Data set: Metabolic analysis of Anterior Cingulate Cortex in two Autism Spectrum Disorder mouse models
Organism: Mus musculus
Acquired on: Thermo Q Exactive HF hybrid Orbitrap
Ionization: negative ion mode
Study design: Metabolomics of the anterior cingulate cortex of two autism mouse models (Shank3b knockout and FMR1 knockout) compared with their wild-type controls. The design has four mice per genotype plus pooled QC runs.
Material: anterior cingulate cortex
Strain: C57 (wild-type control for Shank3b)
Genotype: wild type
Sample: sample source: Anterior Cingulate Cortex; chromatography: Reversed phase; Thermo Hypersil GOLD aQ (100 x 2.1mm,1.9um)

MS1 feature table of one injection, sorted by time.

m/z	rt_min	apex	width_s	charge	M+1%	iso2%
885.745	9.64	2.1e5	5	-	-	-
819.912	9.64	2.1e5	5	-	-	-
885.667	9.64	1.9e5	5	-	-	-
922.652	9.64	1.8e5	4	-	-	-
851.292	9.64	1.7e5	6	-	-	-
962.897	9.64	1.4e5	2	-	-	-
819.985	9.64	2.4e5	5	-	-	-
851.563	9.64	2.4e5	6	-	-	-
922.567	9.64	2.1e5	3	-	-	-
763.229	9.64	1.9e5	1	-	-	-
922.485	9.64	1.7e5	7	-	-	-
885.424	9.64	1.4e5	6	-	-	-
962.591	9.64	1.4e5	4	-	-	-
851.446	9.65	3.3e5	2	-	-	-
922.610	9.65	2.6e5	4	-	-	-
962.548	9.65	1.7e5	5	-	-	-
1006.392	9.65	1.3e5	5	-	-	-
924.899	9.65	1.2e5	4	-	-	-
737.954	9.65	1.2e5	3	-	-	-
819.950	9.65	2.7e5	3	-	-	-
225.008	9.65	1.8e5	5	-	-	-
790.736	9.65	1.7e5	4	-	-	-
763.193	9.65	1.5e5	5	-	-	-
1134.302	9.65	1.5e5	6	-	-	-
116.932	9.65	1.3e5	3	-	-	-
790.593	9.65	1.2e5	7	-	-	-
763.263	9.65	1.1e5	7	-	-	-
853.635	9.65	1.0e5	4	-	-	-
851.369	9.66	4.0e5	2	-	-	-
115.943	9.66	2.8e5	9	-	-	-
763.331	9.66	1.9e5	5	-	-	-
819.800	9.66	1.9e5	3	-	-	-
851.758	9.66	1.7e5	2	-	-	-
819.724	9.66	1.1e5	3	3	199	-
851.485	9.66	2.9e5	1	-	-	-
885.586	9.66	2.3e5	4	-	-	-
235.040	9.66	1.8e5	11	-	-	-
819.838	9.66	1.7e5	5	3	86	-
851.600	9.67	2.4e5	3	-	-	-
851.408	9.67	2.3e5	2	-	-	-
962.722	9.67	1.7e5	8	-	-	-
1006.485	9.67	1.5e5	6	-	-	-
885.626	9.67	3.0e5	3	-	-	-
885.546	9.67	2.5e5	5	-	-	-
819.875	9.67	2.2e5	3	-	-	-
885.467	9.67	2.1e5	3	-	-	-
790.630	9.67	1.9e5	4	-	-	-
885.785	9.67	1.9e5	8	-	-	-
790.772	9.67	1.5e5	4	-	-	-
885.865	9.67	1.4e5	5	-	-	-
851.330	9.67	1.3e5	4	-	-	-
460.177	9.67	1.3e5	5	-	-	-
790.557	9.68	2.5e5	4	-	-	-
790.811	9.68	1.0e5	3	-	-	-
887.862	9.69	2.1e5	4	-	-	-
115.916	9.69	1.4e5	20	-	-	-
922.402	9.69	1.2e5	3	-	-	-
820.098	9.69	1.7e5	5	-	-	-
235.912	9.69	1.3e5	7	-	-	-
115.898	9.70	2.8e5	6	-	-	-
820.022	9.70	1.8e5	6	-	-	-
822.055	9.71	1.2e5	2	-	-	-
962.636	9.71	2.1e5	5	-	-	-
851.523	9.71	1.5e5	2	-	-	-
887.823	9.71	1.1e5	2	-	-	-
115.923	9.72	1.9e5	1	-	-	-
432.182	9.72	5.7e5	5	1	25	-
851.370	9.72	1.4e5	1	-	-	-
854.678	9.72	1.2e5	4	-	-	-
793.414	9.72	1.1e5	4	-	-	-
885.505	9.73	1.8e5	4	-	-	-
115.916	9.74	1.4e5	9	-	-	-
235.907	9.74	1.4e5	11	-	-	-
925.733	9.74	1.6e5	1	-	-	-
888.942	9.74	1.2e5	3	-	-	-
115.944	9.75	2.4e5	5	-	-	-
116.953	9.75	1.7e5	6	-	-	-
854.525	9.75	1.5e5	1	-	-	-
962.768	9.75	1.4e5	2	-	-	-
236.042	9.75	1.4e5	4	-	-	-
820.096	9.75	1.0e5	3	-	-	-
115.899	9.76	2.7e5	4	-	-	-
116.907	9.76	1.8e5	3	-	-	-
851.446	9.78	1.1e5	4	-	-	-
187.134	9.78	2.2e5	4	-	-	-
235.040	9.78	1.8e5	8	-	-	-
115.916	9.80	1.2e5	8	-	-	-
229.145	9.80	2.5e5	5	-	-	-
236.042	9.84	1.4e5	6	-	-	-
116.952	9.84	1.7e5	3	-	-	-
241.055	9.84	1.3e5	4	-	-	-
202.858	9.86	2.0e5	273	-	-	-
115.916	9.86	1.3e5	6	-	-	-
235.905	9.87	1.1e5	2	-	-	-
236.038	9.88	1.5e5	7	-	-	-
115.925	9.88	1.7e5	13	-	-	-
116.933	9.88	1.2e5	12	-	-	-
236.036	9.90	1.0e5	2	-	-	-
116.933	9.92	1.2e5	6	-	-	-
302.234	9.92	1.1e5	6	-	-	-
116.952	9.93	1.7e5	2	-	-	-
236.040	9.93	1.5e5	2	-	-	-
115.944	9.94	2.6e5	2	-	-	-
115.917	9.95	1.2e5	4	-	-	-
115.916	9.96	1.2e5	9	-	-	-
236.042	9.97	1.4e5	3	-	-	-
173.119	9.99	2.5e5	4	-	-	-
297.135	9.99	1.2e5	5	-	-	-
115.943	10.00	2.3e5	2	-	-	-
116.951	10.00	1.5e5	2	-	-	-
236.037	10.00	1.3e5	2	-	-	-
116.932	10.01	2.1e5	3	-	-	-
115.899	10.02	2.7e5	10	-	-	-
199.134	10.02	2.0e5	7	-	-	-
159.103	10.04	1.1e5	14	-	-	-
115.899	10.06	2.6e5	4	-	-	-
116.906	10.06	1.7e5	7	-	-	-
373.022	10.06	1.6e5	4	1	22	-
228.161	10.07	7.3e5	4	1	12	-
115.943	10.07	2.3e5	6	-	-	-
221.082	10.07	2.1e5	5	-	-	-
241.074	10.07	2.0e5	5	-	-	-
235.040	10.07	1.8e5	6	-	-	-
235.906	10.08	1.3e5	3	-	-	-
116.952	10.09	1.6e5	9	-	-	-
112.052	10.10	5.4e5	408	-	-	-
115.899	10.14	2.6e5	8	-	-	-
129.093	10.17	9.3e5	6	1	7	-
149.010	10.17	2.8e5	4	-	-	-
165.041	10.18	4.6e5	4	-	-	-
115.916	10.18	1.2e5	5	-	-	-
116.907	10.18	1.4e5	2	-	-	-
115.925	10.19	2.7e5	13	-	-	-
115.944	10.19	2.6e5	15	-	-	-
116.952	10.19	1.7e5	8	-	-	-
116.931	10.19	1.7e5	3	-	-	-
235.906	10.20	1.1e5	2	-	-	-
236.037	10.21	1.3e5	3	-	-	-
115.916	10.24	1.3e5	3	-	-	-
115.898	10.25	2.6e5	2	1	13	-
116.906	10.25	1.7e5	5	-	-	-
115.916	10.28	1.2e5	6	-	-	-
116.932	10.29	1.2e5	5	-	-	-
115.899	10.29	2.6e5	3	-	-	-
141.093	10.31	1.5e5	16	-	-	-
163.077	10.31	1.1e5	6	-	-	-
115.916	10.31	1.1e5	3	-	-	-
116.907	10.32	1.5e5	5	-	-	-
116.952	10.33	1.6e5	11	-	-	-
115.943	10.33	2.3e5	3	-	-	-
116.951	10.33	1.4e5	2	-	-	-
115.897	10.34	2.0e5	2	-	-	-
115.944	10.36	2.6e5	11	-	-	-
236.041	10.36	1.4e5	10	-	-	-
265.112	10.36	1.2e5	4	-	-	-
115.899	10.40	2.6e5	5	-	-	-
235.910	10.40	1.3e5	5	-	-	-
472.239	10.43	1.4e5	5	1	27	-
116.952	10.44	1.6e5	7	-	-	-
274.049	10.45	1.0e5	3	-	-	-
115.924	10.47	2.2e5	3	-	-	-
235.906	10.48	1.1e5	3	-	-	-
115.945	10.49	2.2e5	2	-	-	-
223.029	10.49	1.9e5	5	-	-	-
369.229	10.50	4.1e5	6	-	-	-
115.899	10.50	2.4e5	2	-	-	-
116.907	10.50	1.5e5	2	-	-	-
235.911	10.50	1.1e5	3	-	-	-
160.939	10.53	2.3e5	4	-	-	-
115.923	10.54	2.6e5	2	-	-	-
116.931	10.54	1.5e5	3	-	-	-
301.160	10.55	2.0e5	4	-	-	-
115.945	10.57	2.4e5	2	-	-	-
115.917	10.59	1.2e5	9	-	-	-
115.899	10.60	2.4e5	1	-	-	-
115.900	10.65	2.0e5	2	-	-	-
243.161	10.65	6.8e5	5	1	16	-
236.039	10.66	1.2e5	6	-	-	-
201.150	10.66	2.4e5	4	1	12	-
116.907	10.69	1.3e5	2	-	-	-
115.916	10.70	1.2e5	13	-	-	-
173.119	10.71	2.7e5	4	-	-	-
115.898	10.71	2.6e5	4	-	-	-
235.909	10.71	1.2e5	7	-	-	-
116.906	10.72	1.6e5	8	-	-	-
116.932	10.72	1.1e5	2	-	-	-
115.900	10.75	2.2e5	5	-	-	-
116.907	10.75	1.4e5	5	-	-	-
236.043	10.75	1.0e5	4	-	-	-
115.944	10.76	2.5e5	3	-	-	-
116.952	10.76	1.6e5	3	-	-	-
255.070	10.78	2.3e5	3	-	-	-
236.076	10.80	1.1e5	3	-	-	-
115.943	10.82	2.5e5	6	-	-	-
225.150	10.82	1.1e5	3	-	-	-
213.150	10.83	2.0e5	9	-	-	-
259.109	10.86	3.0e5	4	-	-	-
293.097	10.86	2.3e5	4	-	-	-
211.135	10.86	1.1e5	6	-	-	-
223.029	10.86	2.5e5	5	-	-	-
116.951	10.86	1.4e5	6	-	-	-
115.916	10.88	1.3e5	9	-	-	-
220.102	10.88	1.2e5	4	-	-	-
255.161	10.88	1.1e5	7	-	-	-
115.899	10.91	2.6e5	5	-	-	-
202.091	10.94	4.9e5	4	-	-	-
115.916	10.94	1.4e5	9	-	-	-
236.097	10.95	1.9e5	3	-	-	-
116.907	10.96	1.7e5	9	-	-	-
235.911	10.96	1.0e5	6	-	-	-
369.229	10.97	1.2e6	4	1	20	-
177.093	10.97	4.6e5	4	1	11	-
193.087	10.98	1.3e5	5	-	-	-
236.041	10.98	1.2e5	7	-	-	-
325.203	11.00	2.0e5	5	-	-	-
116.931	11.00	1.4e5	1	-	-	-
115.898	11.01	2.5e5	4	-	-	-
115.945	11.02	2.5e5	6	-	-	-
160.972	11.02	1.0e5	25	-	-	-
115.943	11.03	2.7e5	3	-	-	-
367.213	11.05	1.4e5	13	-	-	-
187.134	11.05	1.2e5	4	-	-	-
236.079	11.06	4.8e5	4	1	9	9
188.112	11.06	3.3e5	4	-	-	-
115.927	11.07	1.4e5	2	-	-	-
115.923	11.10	2.4e5	2	-	-	-
116.931	11.10	1.6e5	3	-	-	-
222.078	11.11	2.3e5	5	-	-	-
1371.875	11.11	1.2e5	5	-	-	-
115.899	11.12	2.6e5	2	-	-	-
116.907	11.12	1.7e5	4	-	-	-
1371.123	11.12	1.2e5	4	2	113	-
1371.374	11.13	1.2e5	4	-	-	-
115.916	11.14	1.4e5	8	-	-	-
115.898	11.14	2.8e5	7	1	11	-
324.219	11.15	1.2e5	5	-	-	-
115.944	11.15	2.8e5	2	-	-	-
115.899	11.16	2.7e5	2	-	-	-
173.119	11.16	1.5e5	10	-	-	-
116.953	11.16	1.4e5	3	-	-	-
353.234	11.17	2.3e5	4	-	-	-
115.917	11.18	1.3e5	6	-	-	-
315.176	11.19	3.2e5	4	1	19	-
116.905	11.19	1.8e5	7	-	-	-
115.943	11.20	2.8e5	5	-	-	-
115.924	11.20	2.2e5	2	-	-	-
116.951	11.20	1.7e5	14	-	-	-
236.039	11.21	1.1e5	35	-	-	-
115.917	11.21	1.6e5	4	-	-	-
299.027	11.21	1.4e5	4	-	-	-
212.076	11.23	7.0e5	5	1	9	-
279.128	11.24	1.0e5	6	-	-	-
369.229	11.25	4.9e5	5	1	24	-
213.150	11.25	1.6e5	10	-	-	-
232.935	11.25	1.4e5	205	-	-	-
115.899	11.26	2.9e5	5	-	-	-
116.906	11.26	1.7e5	5	-	-	-
383.256	11.27	2.5e5	5	1	22	-
323.235	11.27	2.8e5	4	1	19	-
115.916	11.29	1.7e5	10	-	-	-
630.309	11.31	1.0e5	5	1	40	-
351.219	11.33	1.1e6	4	1	22	-
333.208	11.33	3.5e5	4	1	25	-
315.197	11.33	3.1e5	4	1	25	-
115.899	11.33	2.8e5	5	-	-	-
116.907	11.33	1.7e5	5	-	-	-
1069.531	11.34	2.4e5	5	-	-	-
257.176	11.34	2.5e5	6	1	18	-
1070.199	11.35	1.4e5	7	-	-	-
283.192	11.35	1.3e5	10	-	-	-
115.917	11.35	1.2e5	3	-	-	-
329.177	11.35	1.6e5	4	-	-	-
1069.865	11.35	2.1e5	7	-	-	-
641.516	11.35	1.2e5	4	-	-	-
207.140	11.35	1.0e5	5	-	-	-
215.166	11.37	3.4e5	4	1	15	-
1069.196	11.37	1.4e5	5	-	-	-
115.943	11.38	2.9e5	14	-	-	-
329.234	11.38	3.7e5	5	1	21	-
252.074	11.38	1.1e5	3	-	-	-
256.192	11.45	1.1e5	4	-	-	-
115.916	11.45	1.4e5	7	-	-	-
705.299	11.47	1.1e5	4	-	-	-
233.119	11.48	7.6e5	4	1	15	-
189.129	11.48	3.8e5	4	1	18	-
271.207	11.48	2.5e5	4	1	21	-
251.129	11.48	1.3e5	5	-	-	-
115.923	11.50	2.7e5	3	-	-	-
386.256	11.50	1.9e5	9	1	19	-
116.931	11.50	1.6e5	3	-	-	-
269.177	11.50	1.3e5	5	-	-	-
227.166	11.51	1.9e5	6	-	-	-
115.898	11.51	2.8e5	5	1	12	-
388.272	11.51	2.3e5	7	1	23	-
383.245	11.51	1.9e5	4	1	26	-
116.906	11.51	1.7e5	11	-	-	-
115.916	11.52	1.5e5	7	-	-	-
115.916	11.52	1.3e5	4	-	-	-
115.925	11.52	3.2e5	9	-	-	-
116.953	11.52	1.7e5	2	-	-	-
269.086	11.53	2.9e5	4	-	-	-
213.150	11.55	1.4e5	5	-	-	-
160.939	11.60	2.5e5	5	-	-	-
115.900	11.60	2.4e5	5	-	-	-
116.907	11.60	1.5e5	4	-	-	-
187.134	11.60	4.6e5	4	1	11	-
115.944	11.60	2.9e5	6	-	-	-
1403.470	11.60	1.3e5	5	-	-	-
241.164	11.60	1.2e5	12	-	-	-
1402.969	11.61	1.6e5	6	-	-	-
115.923	11.62	3.2e5	3	-	-	-
116.931	11.62	2.0e5	3	-	-	-
1122.573	11.62	1.0e5	4	-	-	-
251.166	11.64	3.1e5	4	1	17	-
323.224	11.64	1.1e5	4	-	-	-
287.224	11.65	1.3e5	6	-	-	-
155.108	11.66	1.3e5	7	-	-	-
299.027	11.66	1.2e5	4	-	-	-
240.161	11.67	6.7e5	15	-	-	-
323.154	11.67	1.2e5	4	-	-	-
370.070	11.68	2.5e5	3	2	41	-
116.953	11.68	1.4e5	5	-	-	-
199.135	11.68	1.9e5	4	-	-	-
115.916	11.69	1.4e5	13	-	-	-
241.145	11.71	3.4e5	19	1	15	-
115.898	11.72	2.7e5	4	-	-	-
329.191	11.73	3.3e5	4	1	19	-
593.132	11.73	2.6e5	4	1	36	-
115.943	11.75	2.7e5	2	-	-	-
339.230	11.76	2.4e5	6	1	18	-
160.939	11.77	2.4e5	2	-	-	-
305.083	11.77	1.1e5	5	-	-	-
115.927	11.80	1.0e5	4	-	-	-
115.917	11.80	1.7e5	15	-	-	-
445.188	11.82	3.4e5	5	1	27	-
116.905	11.84	1.6e5	5	-	-	-
160.939	11.84	2.4e5	2	-	-	-
317.780	11.85	2.0e5	57	-	-	-
201.150	11.85	1.8e5	4	-	-	-
116.931	11.85	1.6e5	2	-	-	-
227.166	11.85	1.1e5	16	-	-	-
115.917	11.86	1.3e5	8	-	-	-
351.219	11.87	7.7e5	6	-	-	-
150.024	11.87	1.7e5	116	-	-	-
279.046	11.88	1.1e5	62	-	-	-
220.147	11.89	8.1e5	3	-	-	-
393.102	11.89	4.2e5	4	1	24	-
352.222	11.89	1.8e5	5	-	-	-
375.180	11.89	1.2e5	3	-	-	-
410.116	11.89	1.1e5	3	-	-	-
316.780	11.89	5.4e5	61	-	-	-
228.947	11.90	2.6e5	132	-	-	-
195.140	11.90	4.7e5	3	1	13	-
239.130	11.91	5.1e5	3	1	15	-
213.150	11.91	1.5e5	5	-	-	-
115.897	11.91	2.2e5	3	-	-	-
231.939	11.91	2.2e5	165	-	-	-
115.916	11.91	1.4e5	5	-	-	-
249.150	11.91	1.4e5	4	-	-	-
332.043	11.91	1.2e5	50	-	-	-
427.204	11.92	1.7e5	22	1	31	-
333.208	11.93	3.4e5	4	1	23	-
315.197	11.93	3.3e5	4	1	17	-
271.192	11.93	2.0e5	6	1	24	-
309.038	11.93	1.2e5	64	-	-	-
287.039	11.93	1.7e5	60	-	-	-
233.119	11.93	1.4e5	4	-	-	-
115.917	11.93	1.4e5	4	-	-	-
115.899	11.94	2.9e5	3	-	-	-
309.172	11.95	2.1e5	4	1	23	-
308.041	11.96	2.0e5	61	-	-	-
187.134	11.97	1.8e5	10	-	-	-
160.973	11.97	1.1e5	10	-	-	-
161.936	11.97	1.1e6	430	-	-	-
203.946	11.97	9.5e5	332	-	-	-
305.050	11.97	8.7e5	77	-	-	-
131.945	11.97	4.2e5	44	-	-	-
349.203	11.97	3.6e5	5	1	23	-
260.861	11.97	3.4e5	100	1	28	-
205.943	11.97	2.6e5	235	-	-	-
229.181	11.97	2.3e5	4	-	-	-
222.023	11.97	2.3e5	70	-	-	-
128.950	11.97	1.8e5	12	-	-	-
420.252	11.98	4.4e5	4	1	26	-
242.851	11.98	2.6e5	58	-	-	-
274.877	11.98	1.8e5	60	-	-	-
344.880	11.98	1.1e5	53	-	-	-
749.499	11.98	1.1e5	3	1	49	-
506.198	11.98	7.5e5	4	1	36	7
410.223	11.98	1.3e5	4	-	-	-
141.929	11.99	8.0e5	351	-	-	-
375.220	11.99	1.3e5	18	-	-	-
270.208	12.00	3.1e5	4	-	-	-
327.219	12.00	1.3e5	13	-	-	-
354.238	12.00	1.1e5	7	-	-	-
377.201	12.00	6.2e5	4	1	22	-
115.944	12.00	3.7e5	6	-	-	-
279.128	12.00	1.5e5	4	-	-	-
144.924	12.00	1.1e5	98	-	-	-
115.924	12.01	3.4e5	2	-	-	-
